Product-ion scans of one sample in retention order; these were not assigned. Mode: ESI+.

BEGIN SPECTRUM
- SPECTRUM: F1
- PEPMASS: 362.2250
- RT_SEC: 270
172.1308 / 100
180.1801 / 7
249.1533 / 45
250.0672 / 8
263.0859 / 6
265.0444 / 9
267.2214 / 7
282.1955 / 6
301.9937 / 13
317.2757 / 15
319.0059 / 9
320.9470 / 9
327.2427 / 8
329.9196 / 7
331.7001 / 16
334.8364 / 9
344.0852 / 59
345.1589 / 47
END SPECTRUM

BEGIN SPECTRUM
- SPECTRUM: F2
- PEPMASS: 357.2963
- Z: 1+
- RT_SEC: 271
115.0376 / 58
118.1162 / 3
133.0493 / 3
227.9227 / 12
231.1674 / 4
254.2083 / 5
263.0666 / 4
267.9645 / 35
287.0029 / 11
298.8431 / 5
299.2298 / 3
312.1866 / 3
316.8542 / 100
326.8495 / 24
END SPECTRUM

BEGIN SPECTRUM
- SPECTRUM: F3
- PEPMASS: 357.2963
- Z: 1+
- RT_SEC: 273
113.0707 / 9
114.9875 / 41
133.0201 / 23
227.2291 / 15
245.1564 / 100
297.0630 / 3
299.2005 / 28
339.0411 / 14
340.0546 / 9
END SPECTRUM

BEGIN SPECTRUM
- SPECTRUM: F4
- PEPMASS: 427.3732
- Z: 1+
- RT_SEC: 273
101.0586 / 50
111.0428 / 100
129.0531 / 65
147.0630 / 6
164.9173 / 2
269.2060 / 4
END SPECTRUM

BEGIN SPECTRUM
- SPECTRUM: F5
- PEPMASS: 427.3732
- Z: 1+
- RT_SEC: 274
111.0444 / 3
128.9318 / 13
141.1134 / 3
269.1219 / 100
287.1651 / 25
409.0140 / 2
410.1340 / 4
END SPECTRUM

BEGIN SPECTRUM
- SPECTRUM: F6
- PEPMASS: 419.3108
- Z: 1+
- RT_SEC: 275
71.0553 / 6
127.0259 / 52
148.9118 / 19
275.0351 / 100
293.1005 / 34
357.0677 / 2
358.9659 / 5
359.9960 / 2
374.9561 / 2
375.9651 / 3
388.1283 / 4
391.8095 / 4
401.1386 / 12
402.1880 / 11
END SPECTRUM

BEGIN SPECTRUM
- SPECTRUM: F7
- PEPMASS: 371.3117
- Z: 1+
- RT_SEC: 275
101.0587 / 50
111.0428 / 100
116.9663 / 4
129.0531 / 94
138.9910 / 6
140.9721 / 4
147.0638 / 15
149.0428 / 5
170.9291 / 4
186.7925 / 5
195.0320 / 10
240.9384 / 4
268.2589 / 12
285.0072 / 11
286.3217 / 4
329.0840 / 4
355.0653 / 5
361.9574 / 10
END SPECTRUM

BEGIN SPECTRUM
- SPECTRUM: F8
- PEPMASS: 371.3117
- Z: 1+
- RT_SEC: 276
111.0639 / 5
128.9634 / 28
147.0037 / 25
241.0789 / 31
259.1203 / 100
268.3044 / 2
353.0439 / 6
354.0381 / 4
355.0812 / 18
END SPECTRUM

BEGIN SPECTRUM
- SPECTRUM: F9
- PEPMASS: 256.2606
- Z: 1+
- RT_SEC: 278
102.0833 / 4
112.0966 / 6
131.1425 / 13
138.1507 / 6
142.1019 / 9
159.0985 / 97
181.1667 / 6
194.0121 / 7
196.1352 / 12
197.0588 / 9
200.0996 / 13
210.1370 / 8
211.1934 / 23
215.0230 / 7
220.1304 / 8
224.1800 / 13
238.1523 / 100
239.0170 / 84
END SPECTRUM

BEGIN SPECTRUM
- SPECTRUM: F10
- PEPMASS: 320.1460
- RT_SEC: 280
105.0687 / 5
114.0901 / 10
124.0743 / 74
127.0850 / 4
133.0633 / 96
142.0846 / 8
152.1050 / 5
170.0784 / 2
179.0680 / 76
207.0626 / 2
238.1521 / 3
250.1519 / 72
292.1507 / 100
320.1454 / 53
END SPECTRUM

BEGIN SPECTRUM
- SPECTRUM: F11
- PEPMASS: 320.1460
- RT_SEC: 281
114.0596 / 10
133.0298 / 39
170.0951 / 2
179.0554 / 97
238.2445 / 2
250.0985 / 88
250.8753 / 2
292.1287 / 100
302.1255 / 6
303.1288 / 5
END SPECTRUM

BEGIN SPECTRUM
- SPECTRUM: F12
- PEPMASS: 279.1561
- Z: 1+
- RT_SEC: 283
145.0854 / 2
149.0176 / 21
166.1863 / 6
167.0646 / 13
173.1286 / 2
205.0623 / 100
215.2256 / 5
219.0657 / 4
223.1931 / 4
236.1754 / 3
236.9345 / 5
237.8475 / 3
243.2573 / 11
251.1380 / 3
261.1448 / 28
262.1566 / 4
END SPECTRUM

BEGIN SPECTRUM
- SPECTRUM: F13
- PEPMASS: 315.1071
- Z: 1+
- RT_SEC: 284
117.1372 / 38
143.0704 / 10
153.0794 / 11
186.9985 / 75
193.1691 / 19
227.1400 / 29
231.1613 / 12
238.0579 / 21
241.0859 / 25
255.1184 / 29
279.1388 / 14
279.9420 / 14
283.1729 / 19
287.0679 / 22
287.9597 / 16
297.0145 / 100
298.1660 / 24
306.2622 / 16
END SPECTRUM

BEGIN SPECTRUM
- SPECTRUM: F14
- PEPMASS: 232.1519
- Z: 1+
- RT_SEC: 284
106.9598 / 7
107.0690 / 98
110.9943 / 7
117.8471 / 5
140.1444 / 5
146.0579 / 8
170.1155 / 100
170.9944 / 10
173.0930 / 10
174.1254 / 43
214.1774 / 31
END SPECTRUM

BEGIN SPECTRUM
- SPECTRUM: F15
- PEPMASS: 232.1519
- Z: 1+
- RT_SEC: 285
89.0688 / 11
107.0356 / 100
170.0498 / 39
214.1018 / 3
215.0732 / 8
END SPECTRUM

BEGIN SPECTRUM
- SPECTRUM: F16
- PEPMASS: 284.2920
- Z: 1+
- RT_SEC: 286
135.9667 / 9
138.1586 / 8
178.1392 / 8
192.1022 / 6
196.2432 / 7
214.1038 / 8
223.0595 / 9
224.0764 / 13
225.9336 / 6
238.2855 / 16
239.2212 / 29
241.1141 / 6
243.0657 / 6
248.1658 / 11
252.2378 / 8
256.3200 / 20
266.1445 / 84
267.1362 / 100
END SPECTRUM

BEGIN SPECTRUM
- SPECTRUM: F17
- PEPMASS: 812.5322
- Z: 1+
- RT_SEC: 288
208.0645 / 65
245.1800 / 4
391.3500 / 5
603.8286 / 6
605.6676 / 61
627.5969 / 100
645.6767 / 4
679.0253 / 4
695.0526 / 11
708.2698 / 4
710.5441 / 4
714.6923 / 38
725.6375 / 85
731.1244 / 4
776.4409 / 7
785.9399 / 7
794.6567 / 25
795.4230 / 6
END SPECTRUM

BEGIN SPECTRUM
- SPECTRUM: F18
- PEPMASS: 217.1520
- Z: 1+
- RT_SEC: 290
85.0547 / 13
103.0207 / 9
129.0205 / 5
142.0933 / 100
143.0287 / 8
155.0352 / 26
156.1195 / 9
157.0737 / 22
158.0566 / 13
159.0133 / 5
161.0753 / 5
168.0711 / 12
171.1682 / 5
173.0924 / 37
175.9899 / 20
185.0682 / 42
199.0503 / 52
200.0771 / 28
END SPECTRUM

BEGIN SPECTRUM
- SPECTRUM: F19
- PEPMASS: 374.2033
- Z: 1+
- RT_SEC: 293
238.2216 / 4
274.1925 / 4
286.1006 / 30
304.1191 / 76
339.1820 / 3
356.1819 / 100
357.1540 / 22
END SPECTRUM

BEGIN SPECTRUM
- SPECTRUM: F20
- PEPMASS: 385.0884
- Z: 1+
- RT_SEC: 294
129.0887 / 10
253.1008 / 10
255.1417 / 17
265.0063 / 10
282.0649 / 6
297.1277 / 10
303.1800 / 5
311.2921 / 16
322.1564 / 8
325.0922 / 20
327.1113 / 23
340.9704 / 14
341.7585 / 6
343.2778 / 14
349.3644 / 10
360.8470 / 9
367.0766 / 100
368.2854 / 14
END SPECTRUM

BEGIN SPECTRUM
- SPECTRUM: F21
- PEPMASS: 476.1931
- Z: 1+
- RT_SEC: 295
221.0738 / 6
336.2413 / 2
344.0706 / 2
369.0848 / 31
412.9561 / 2
415.7579 / 4
418.2279 / 4
431.5224 / 3
443.1686 / 10
458.1098 / 15
459.1837 / 100
460.2094 / 2
END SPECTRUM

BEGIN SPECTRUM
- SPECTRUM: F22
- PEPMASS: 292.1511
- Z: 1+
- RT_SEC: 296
124.0849 / 100
132.9971 / 3
148.0672 / 11
158.8865 / 3
213.0800 / 4
232.1407 / 9
234.2454 / 5
235.0302 / 3
247.2354 / 8
247.8654 / 6
250.8188 / 13
256.1364 / 8
260.1927 / 7
261.2333 / 4
264.1971 / 7
274.3008 / 34
275.2838 / 34
285.0876 / 4
END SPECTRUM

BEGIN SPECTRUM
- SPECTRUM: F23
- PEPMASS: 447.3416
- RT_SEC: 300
141.1006 / 92
148.9832 / 19
269.1065 / 12
275.1700 / 11
288.9970 / 100
307.1479 / 89
313.2380 / 9
345.3693 / 11
362.0186 / 15
383.7929 / 25
386.7435 / 11
389.1336 / 47
403.1292 / 18
404.0663 / 11
412.2476 / 9
429.2825 / 34
430.0603 / 12
430.9861 / 100
END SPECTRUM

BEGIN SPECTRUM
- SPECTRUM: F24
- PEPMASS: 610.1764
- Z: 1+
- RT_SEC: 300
149.0428 / 19
167.0532 / 3
221.0812 / 30
225.0396 / 3
239.0919 / 13
266.9951 / 6
281.0472 / 20
285.0063 / 31
299.0579 / 19
326.9605 / 3
344.9718 / 4
355.0652 / 100
400.9790 / 11
415.0317 / 10
418.9875 / 6
489.0458 / 3
END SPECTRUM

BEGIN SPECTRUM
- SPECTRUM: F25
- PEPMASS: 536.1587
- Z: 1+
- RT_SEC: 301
147.0634 / 4
149.0429 / 65
167.0533 / 11
221.0811 / 18
223.0606 / 12
225.0391 / 3
239.0919 / 6
281.0474 / 94
299.0578 / 100
326.9621 / 7
341.0135 / 14
344.9716 / 25
355.0659 / 3
359.0236 / 13
415.0316 / 55
503.0930 / 2
END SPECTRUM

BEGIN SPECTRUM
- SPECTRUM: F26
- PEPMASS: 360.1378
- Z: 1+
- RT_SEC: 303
126.1542 / 2
136.0716 / 48
146.1157 / 4
163.0425 / 3
193.9652 / 3
229.9205 / 15
231.9160 / 6
239.9167 / 4
247.0546 / 100
269.9630 / 10
270.2030 / 66
271.2058 / 13
290.1058 / 9
318.8481 / 4
319.8544 / 6
320.8508 / 49
330.8465 / 14
END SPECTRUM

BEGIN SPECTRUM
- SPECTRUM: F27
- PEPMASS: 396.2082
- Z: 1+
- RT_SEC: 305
172.1404 / 14
267.1077 / 9
299.0255 / 10
310.9375 / 27
319.2639 / 13
332.9050 / 35
336.1391 / 10
337.0045 / 14
338.0079 / 11
351.2349 / 14
360.0938 / 8
361.2053 / 19
364.2834 / 12
368.7993 / 9
378.1441 / 87
379.1099 / 100
380.1174 / 9
387.3125 / 13
END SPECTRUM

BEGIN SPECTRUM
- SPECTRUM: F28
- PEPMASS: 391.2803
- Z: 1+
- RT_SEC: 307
71.1044 / 7
113.0421 / 29
148.9566 / 89
166.9409 / 19
260.9736 / 28
279.0707 / 100
359.0876 / 2
372.9752 / 4
END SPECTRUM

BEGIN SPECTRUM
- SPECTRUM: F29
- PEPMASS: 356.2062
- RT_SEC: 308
100.1109 / 2
127.0851 / 3
163.0140 / 1
250.1518 / 64
267.9647 / 6
274.1278 / 4
286.1283 / 62
316.8543 / 16
320.2281 / 2
326.8495 / 4
356.2058 / 100
END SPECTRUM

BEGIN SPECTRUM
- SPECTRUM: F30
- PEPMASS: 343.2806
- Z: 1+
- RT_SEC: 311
101.0833 / 12
113.1051 / 6
118.9785 / 20
213.1389 / 9
223.1466 / 6
227.1213 / 6
231.0663 / 83
240.2505 / 100
243.1215 / 39
273.2236 / 7
283.1205 / 12
284.1404 / 9
297.1987 / 8
299.2677 / 15
300.9789 / 8
307.3072 / 8
325.1187 / 56
326.1755 / 15
END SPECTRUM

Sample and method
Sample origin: Homo sapiens
Acquired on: LTQ Orbitrap Velos
Preparation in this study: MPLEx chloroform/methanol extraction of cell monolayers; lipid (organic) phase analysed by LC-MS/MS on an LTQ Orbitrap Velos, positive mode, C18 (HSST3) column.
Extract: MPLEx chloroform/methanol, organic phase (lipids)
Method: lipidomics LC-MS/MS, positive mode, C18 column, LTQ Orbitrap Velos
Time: 24 h
Material: cultured lung cells, lipid extract
Treatment: pandemic H1N1 influenza virus (Cal04)
Strain: Calu-3
Project: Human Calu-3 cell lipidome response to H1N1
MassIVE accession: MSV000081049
